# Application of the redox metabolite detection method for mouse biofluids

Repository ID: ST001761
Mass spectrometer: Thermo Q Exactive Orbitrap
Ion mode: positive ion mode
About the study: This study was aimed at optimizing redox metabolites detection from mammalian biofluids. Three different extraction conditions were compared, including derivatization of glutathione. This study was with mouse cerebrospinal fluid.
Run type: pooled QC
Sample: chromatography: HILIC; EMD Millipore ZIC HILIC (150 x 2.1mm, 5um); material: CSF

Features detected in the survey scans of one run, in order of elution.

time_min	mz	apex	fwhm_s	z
11.93	156.102	2.4e4	18	-
11.93	169.086	2.2e4	24	-
11.96	364.098	1.0e5	13	-
11.96	384.077	4.3e4	20	-
11.96	612.181	3.6e4	72	-
11.96	223.945	3.6e4	15	-
11.96	386.080	3.2e4	11	-
11.96	158.118	3.1e4	15	-
11.96	180.894	3.0e4	15	-
11.96	362.210	2.0e4	13	-
11.96	431.384	1.8e4	9	-
12.00	437.345	3.7e4	39	-
12.00	74.094	3.6e4	44	-
12.00	468.389	3.3e4	66	-
12.00	174.998	3.2e4	57	-
12.00	206.067	3.1e4	22	-
12.00	154.086	3.0e4	31	-
12.00	111.055	2.8e4	13	-
12.00	170.118	2.8e4	48	-
12.00	535.265	2.8e4	22	-
12.00	417.040	2.6e4	42	-
12.00	115.123	2.0e4	18	-
12.00	308.279	1.9e4	11	-
12.00	279.180	1.9e4	15	-
12.00	181.122	1.9e4	15	-
12.04	297.057	5.5e4	28	-
12.04	230.140	3.5e4	35	-
12.04	124.040	3.0e4	15	-
12.04	137.984	2.7e4	13	-
12.04	88.112	1.8e4	13	-
12.07	203.956	2.9e4	15	-
12.07	142.134	2.5e4	18	-
12.07	251.046	2.2e4	9	-
12.11	236.998	4.7e4	28	-
12.11	255.009	2.8e4	15	-
12.11	225.196	2.8e4	57	-
12.11	116.107	2.7e4	13	-
12.11	284.991	2.5e4	20	-
12.11	345.050	2.3e4	11	-
12.11	140.082	2.0e4	15	-
12.15	394.352	3.1e4	33	-
12.15	349.929	3.0e4	18	-
12.15	211.169	2.9e4	35	-
12.15	183.102	2.9e4	31	-
12.15	464.940	2.6e4	11	-
12.15	383.905	2.5e4	18	-
12.15	220.925	2.4e4	11	-
12.15	157.122	2.3e4	18	-
12.15	238.180	2.2e4	20	-
12.15	289.273	2.0e4	20	-
12.18	283.957	9.5e4	22	-
12.18	320.001	5.5e4	20	-
12.18	318.967	5.3e4	26	-
12.18	302.989	4.4e4	20	-
12.18	570.457	2.9e4	13	-
12.18	316.188	2.6e4	15	-
12.18	123.080	2.3e4	18	-
12.18	317.149	2.1e4	9	-
12.18	230.175	2.0e4	15	-
12.18	160.181	1.9e4	13	-
12.18	205.017	1.9e4	9	-
12.22	359.079	4.1e4	11	-
12.22	415.211	3.5e4	74	-
12.22	205.155	2.2e4	11	-
12.22	129.066	1.9e4	11	-
12.22	115.075	1.8e4	9	-
12.26	75.094	3.2e4	85	-
12.26	250.051	2.9e4	18	-
12.26	182.165	2.8e4	11	-
12.26	158.118	2.7e4	15	-
12.26	101.071	2.4e4	13	-
12.26	127.075	2.4e4	20	-
12.26	308.279	2.3e4	11	-
12.26	126.066	2.3e4	15	-
12.26	220.133	2.2e4	9	-
12.26	221.074	2.1e4	13	-
12.26	244.190	1.9e4	15	-
12.29	165.087	1.0e5	22	-
12.29	434.140	4.4e4	13	-
12.29	444.331	3.3e4	28	-
12.29	301.955	2.9e4	20	-
12.29	305.268	2.8e4	20	-
12.29	221.138	2.6e4	13	-
12.29	200.201	2.0e4	13	-
12.29	122.060	2.0e4	15	-
12.29	185.154	1.9e4	11	-
12.29	126.091	1.9e4	9	-
12.33	202.069	2.6e4	11	-
12.33	218.988	2.6e4	13	-
12.33	226.097	2.1e4	11	-
12.33	306.300	2.0e4	9	-
12.37	144.066	4.2e4	83	-
12.37	438.379	4.1e4	39	-
12.37	239.128	3.6e4	9	-
12.37	580.322	3.4e4	22	-
12.37	138.055	3.0e4	24	-
12.37	336.310	2.4e4	13	-
12.37	128.071	2.4e4	15	-
12.37	144.102	2.0e4	11	-
12.37	220.925	1.9e4	11	-
